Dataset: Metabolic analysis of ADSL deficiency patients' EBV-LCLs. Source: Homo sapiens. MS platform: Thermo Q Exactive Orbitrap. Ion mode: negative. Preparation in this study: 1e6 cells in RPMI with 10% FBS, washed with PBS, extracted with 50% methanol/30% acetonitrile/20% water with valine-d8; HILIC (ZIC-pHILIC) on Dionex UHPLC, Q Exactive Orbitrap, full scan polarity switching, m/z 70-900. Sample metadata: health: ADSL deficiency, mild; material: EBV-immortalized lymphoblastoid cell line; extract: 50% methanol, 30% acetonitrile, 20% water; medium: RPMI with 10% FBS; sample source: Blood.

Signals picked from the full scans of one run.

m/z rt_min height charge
437.241 1.98 6.1e4 -
160.062 2.00 1.6e5 -
269.213 2.00 8.5e4 -
139.007 2.00 6.6e4 -
207.139 2.00 5.7e4 -
244.906 2.00 5.3e4 -
219.186 2.02 1.4e5 -
72.009 2.02 6.9e4 -
325.156 2.02 6.6e4 -
121.041 2.02 5.9e4 -
343.064 2.02 5.5e4 -
253.108 2.02 5.3e4 -
98.949 2.04 1.4e5 -
120.046 2.04 1.0e5 -
104.987 2.04 8.8e4 -
200.174 2.04 5.9e4 -
101.024 2.06 3.2e5 -
125.024 2.06 8.8e4 -
154.064 2.06 6.3e4 -
170.090 2.08 7.0e4 -
228.205 2.08 6.5e4 -
191.108 2.08 6.3e4 -
114.935 2.10 7.8e4 -
137.024 2.12 9.6e4 -
140.035 2.12 8.6e4 -
131.013 2.12 5.8e4 -
219.186 2.14 1.2e5 -
328.156 2.14 1.0e5 -
94.030 2.14 9.1e4 -
97.030 2.14 7.8e4 -
105.038 2.14 7.1e4 -
165.056 2.14 5.6e4 -
244.171 2.16 8.9e4 -
251.148 2.16 7.1e4 -
75.005 2.19 3.1e5 -
842.556 2.19 8.9e4 -
298.047 2.19 7.0e4 -
217.083 2.19 6.0e4 -
342.135 2.19 5.9e4 -
125.900 2.21 2.3e5 -
202.109 2.21 1.4e5 -
89.043 2.21 6.5e4 -
219.190 2.21 5.3e4 -
171.012 2.23 3.2e5 -
74.991 2.23 2.2e5 -
75.027 2.23 1.2e5 -
136.863 2.23 8.2e4 -
245.067 2.23 6.9e4 -
254.104 2.23 6.5e4 -
182.046 2.23 5.9e4 -
96.960 2.23 5.3e4 -
109.041 2.25 9.8e4 -
204.913 2.25 7.6e4 -
74.997 2.25 7.3e4 -
203.093 2.25 7.1e4 -
220.767 2.25 6.7e4 -
103.999 2.27 7.0e5 -
188.939 2.27 2.8e5 -
173.957 2.27 1.3e5 -
305.176 2.27 9.8e4 -
312.915 2.27 9.5e4 -
124.002 2.27 9.0e4 -
268.740 2.27 7.8e4 -
226.108 2.27 6.1e4 -
160.849 2.27 5.8e4 -
170.997 2.29 6.0e5 -
107.934 2.29 2.7e5 -
294.904 2.29 2.3e5 -
178.051 2.29 2.0e5 -
192.067 2.29 2.0e5 -
205.832 2.29 1.8e5 -
203.834 2.29 1.7e5 -
176.039 2.29 1.5e5 -
71.012 2.29 1.4e5 -
75.026 2.29 1.4e5 -
136.048 2.29 1.2e5 -
174.955 2.29 1.1e5 -
186.114 2.29 1.0e5 -
219.107 2.29 1.0e5 -
440.861 2.29 7.5e4 -
108.046 2.29 6.5e4 -
105.056 2.29 6.4e4 -
109.996 2.29 6.1e4 -
105.936 2.31 7.0e5 -
228.932 2.31 5.2e5 -
75.014 2.31 3.1e5 -
125.900 2.31 2.5e5 -
115.001 2.31 1.8e5 -
224.763 2.31 1.2e5 -
170.082 2.31 1.0e5 -
75.020 2.31 9.1e4 -
297.244 2.31 8.3e4 -
164.900 2.31 7.5e4 -
207.830 2.31 7.3e4 -
310.878 2.31 6.9e4 -
203.056 2.31 6.4e4 -
80.012 2.33 4.8e5 -
400.868 2.33 1.6e5 -
232.925 2.33 1.5e5 -
254.882 2.33 7.3e4 -
